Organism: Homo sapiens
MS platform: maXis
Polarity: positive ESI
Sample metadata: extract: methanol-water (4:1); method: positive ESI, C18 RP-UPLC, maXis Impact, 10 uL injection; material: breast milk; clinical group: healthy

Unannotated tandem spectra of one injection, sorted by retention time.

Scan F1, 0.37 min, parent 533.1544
182.0333[14]
191.0384[36]
200.0430[22]
242.0525[4]
261.0257[8]
263.0576[29]
272.0651[34]
273.0661[4]
279.0372[11]
281.0698[25]
321.0482[13]
344.0875[12]
353.0907[37]
354.0966[4]
362.0959[100]
363.0629[4]
363.0989[8]
381.0706[4]

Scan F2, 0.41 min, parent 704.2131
145.0495[4]
163.0595[13]
272.0657[2]
325.1114[5]
353.0938[5]
362.0961[31]
363.0983[3]
365.1054[100]
366.1084[6]

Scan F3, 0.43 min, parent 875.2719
353.0912[4]
362.0968[100]
363.0992[6]
364.0896[2]
533.1536[12]
533.6564[5]

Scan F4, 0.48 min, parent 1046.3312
163.0582[3]
325.1141[6]
343.1220[5]
360.1470[3]
362.0971[100]
363.0997[8]
364.0937[3]
365.1052[17]
533.1563[39]
533.6558[22]
534.1563[8]

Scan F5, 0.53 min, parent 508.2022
103.0549[3]
107.0503[2]
120.0800[100]
121.0849[7]
131.0506[3]
145.0499[5]
149.0610[3]
163.0669[2]
166.0858[68]
166.1279[3]
167.0542[3]
167.0878[7]
365.1059[11]

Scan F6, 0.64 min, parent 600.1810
201.0007[7]
220.1154[6]
258.0705[11]
261.0346[8]
271.0508[5]
276.0728[18]
277.0778[9]
279.0448[10]
294.0807[16]
318.0842[4]
351.0663[5]
365.1045[8]
432.1165[11]
462.1291[9]
480.1409[100]
481.1521[17]
540.1697[11]
600.1820[20]

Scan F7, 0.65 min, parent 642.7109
191.0398[12]
193.0354[7]
232.0301[6]
247.0014[6]
263.0570[16]
276.0820[6]
281.0718[13]
301.0930[7]
321.0569[9]
336.0513[8]
353.0956[24]
354.0949[15]
362.0974[100]
363.0585[6]
363.0967[12]
364.0872[6]
366.1114[6]
434.0038[8]

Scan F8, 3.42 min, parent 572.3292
110.0726[24]
183.1479[100]
205.1276[12]
211.1463[82]
252.1101[55]
282.1759[45]
308.1804[29]
334.1926[18]
365.2072[57]
365.7079[36]
379.1702[23]
413.7347[18]
414.2291[19]
448.2270[26]
456.7816[14]
479.2977[14]
519.2762[28]
520.2717[15]

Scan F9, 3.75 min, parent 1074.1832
80.9472[6]
168.0649[6]
180.0850[5]
183.1493[14]
211.1473[19]
286.1764[100]
287.1821[13]
379.2015[7]
414.7490[5]
765.3524[5]
812.6701[6]
839.8392[6]
854.5063[5]
874.7239[5]
908.0680[6]
939.7848[10]
940.4146[6]
977.8008[7]

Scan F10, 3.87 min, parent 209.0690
105.0714[7]
108.9734[5]
121.0869[5]
145.0463[6]
149.0576[13]
155.0378[16]
156.0374[5]
171.0430[6]
173.0481[10]
191.0582[16]
193.0385[5]
199.0660[5]
206.9845[4]
209.0681[100]

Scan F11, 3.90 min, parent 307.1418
92.0465[7]
108.0418[13]
130.9984[23]
149.0088[11]
154.0608[10]
156.0764[23]
167.9836[8]
173.0529[12]
191.0585[46]
192.0644[9]
193.0633[8]
209.0683[100]
210.0697[11]
227.0839[17]
240.0187[11]
245.1086[8]
266.9191[9]
269.0006[7]

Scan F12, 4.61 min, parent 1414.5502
183.1486[73]
185.1655[42]
211.1443[81]
212.1461[21]
213.1578[77]
226.1161[43]
310.2125[100]
311.2165[33]
354.1760[50]
395.3058[29]
423.2983[39]
453.2423[53]
454.2471[19]
552.3152[42]
1361.2654[44]
1361.5046[31]
1361.7640[31]
1414.5598[50]

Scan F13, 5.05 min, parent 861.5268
110.0728[17]
115.0885[21]
129.1039[18]
136.0728[23]
169.1309[23]
183.1487[38]
198.1212[30]
211.1474[28]
226.1175[100]
227.1195[23]
233.1282[18]
260.1005[19]
327.1689[17]
354.1793[25]
453.2464[18]
507.2294[21]
568.8012[18]
598.3008[23]

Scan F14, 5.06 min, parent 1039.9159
84.0464[15]
169.0955[17]
169.1347[18]
183.1486[58]
198.1231[31]
199.1077[17]
211.1427[41]
226.1174[100]
282.1802[23]
323.1681[23]
354.1723[26]
367.2369[18]
410.2394[21]
436.2581[43]
466.2375[15]
566.3436[16]
578.2936[17]
716.3547[22]

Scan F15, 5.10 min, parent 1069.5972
183.1503[27]
211.1462[39]
212.1412[16]
226.1170[100]
323.1705[27]
327.1676[24]
354.1771[30]
436.2549[32]
453.2433[18]
470.2447[18]
507.2171[21]
511.2827[18]
527.3163[17]
598.2967[18]
624.3607[26]
640.3714[30]
753.4437[24]
862.4753[22]

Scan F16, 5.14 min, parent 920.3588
129.1010[19]
169.1327[24]
183.1492[54]
197.1257[26]
198.1230[28]
211.1424[55]
217.1352[18]
226.1192[100]
245.1275[18]
309.1557[18]
323.1691[35]
327.1665[18]
354.1786[21]
436.2486[25]
453.2427[22]
507.2211[18]
624.3677[27]
640.3705[18]

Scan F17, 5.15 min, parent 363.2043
183.0686[11]
201.0797[15]
219.0892[31]
220.0944[4]
237.1001[100]
238.1030[8]
255.1081[9]
363.2053[3]

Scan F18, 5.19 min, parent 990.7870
115.0855[19]
183.1478[54]
197.1271[21]
198.1218[32]
199.1062[17]
211.1425[25]
226.1173[100]
245.1235[16]
323.1751[30]
327.1649[24]
340.1523[17]
354.1781[22]
436.2516[28]
448.2266[17]
470.2413[22]
533.3105[20]
624.3651[17]
697.3767[17]

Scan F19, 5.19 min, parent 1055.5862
110.0716[19]
129.1015[21]
155.1168[36]
169.1306[20]
183.1486[64]
197.1275[31]
203.1212[63]
211.1426[33]
226.1182[100]
257.1233[21]
323.1721[32]
328.1689[19]
354.1777[42]
436.2542[22]
470.2397[18]
494.2728[22]
598.2993[19]
624.3729[37]

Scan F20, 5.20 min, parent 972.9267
101.0716[18]
183.1492[39]
197.1256[25]
203.1219[37]
211.1421[23]
226.1192[100]
228.1344[19]
230.1130[17]
231.1139[19]
233.1342[19]
298.1741[16]
309.1591[17]
310.2134[17]
323.1694[23]
339.2059[18]
436.2494[19]
624.3716[32]
922.4791[18]

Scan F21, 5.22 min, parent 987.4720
169.1319[17]
183.1507[17]
198.1232[15]
211.1443[22]
226.1188[100]
227.1182[16]
240.1316[14]
252.1078[16]
327.1590[17]
340.1606[20]
354.1714[15]
379.2115[14]
410.2456[13]
436.2461[22]
438.3147[16]
453.2423[19]
598.2952[14]
640.3726[14]

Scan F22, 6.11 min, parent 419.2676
211.0999[12]
229.1104[16]
247.1213[62]
248.1238[6]
265.1320[100]
266.1339[9]
267.1351[2]
283.1433[13]
401.2572[2]
419.2655[4]

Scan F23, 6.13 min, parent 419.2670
211.1002[14]
229.1107[17]
247.1207[58]
248.1251[6]
265.1316[100]
266.1365[10]
283.1418[11]
401.2549[2]
419.2711[4]

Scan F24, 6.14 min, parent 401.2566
211.1010[9]
229.1092[16]
230.1152[2]
247.1210[51]
248.1220[4]
249.1531[4]
265.1313[100]
266.1350[10]
267.1345[5]
283.1402[12]

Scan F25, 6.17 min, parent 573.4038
211.0986[13]
229.1114[14]
247.0458[3]
247.1215[63]
248.1221[6]
265.0743[3]
265.1311[100]
266.1309[19]
267.1363[3]
269.1292[4]
283.1402[20]
296.1166[3]
372.0677[3]
383.2448[7]
401.2569[12]
419.2677[18]
420.2682[9]
437.2796[3]

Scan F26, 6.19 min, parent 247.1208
110.9762[10]
128.9859[7]
134.9729[8]
138.9889[8]
145.0197[9]
147.0290[7]
167.0214[8]
184.9894[8]
197.9947[10]
201.0772[10]
211.1050[33]
212.1011[8]
215.0993[6]
229.1103[43]
230.1193[7]
247.1216[100]

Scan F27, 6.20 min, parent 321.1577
98.9764[8]
112.9893[6]
116.9841[7]
131.0006[24]
149.0109[37]
150.0175[11]
163.9899[8]
167.0206[21]
211.1000[10]
229.1136[29]
247.1186[61]
249.1211[8]
263.0787[6]
265.1321[100]
266.0644[6]
266.1412[12]
269.1219[10]
283.1423[14]

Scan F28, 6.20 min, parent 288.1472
116.9830[3]
153.0442[3]
185.8970[3]
203.1065[2]
211.0972[12]
229.1117[21]
241.7417[3]
243.0734[4]
247.1201[58]
248.1218[6]
249.1557[4]
250.1171[4]
254.9678[3]
265.1319[100]
266.1310[10]
270.1368[2]
281.1076[2]
283.1407[14]

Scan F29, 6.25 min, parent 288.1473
164.9946[4]
175.9276[4]
187.0085[5]
187.0318[4]
195.1137[5]
211.0972[14]
212.1096[4]
228.2884[4]
229.1132[17]
247.0839[4]
247.1214[48]
248.1260[14]
249.1210[9]
265.1304[100]
266.1280[8]
271.1343[4]
281.1011[4]
283.1371[7]

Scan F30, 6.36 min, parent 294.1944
98.9720[5]
109.1005[9]
112.0269[14]
131.0006[46]
134.9917[5]
149.0114[55]
151.0153[6]
167.0238[46]
184.9524[5]
185.0366[7]
223.0487[48]
239.1351[23]
247.1174[6]
257.1446[30]
258.1518[5]
265.1314[12]
275.1519[100]
276.1572[18]
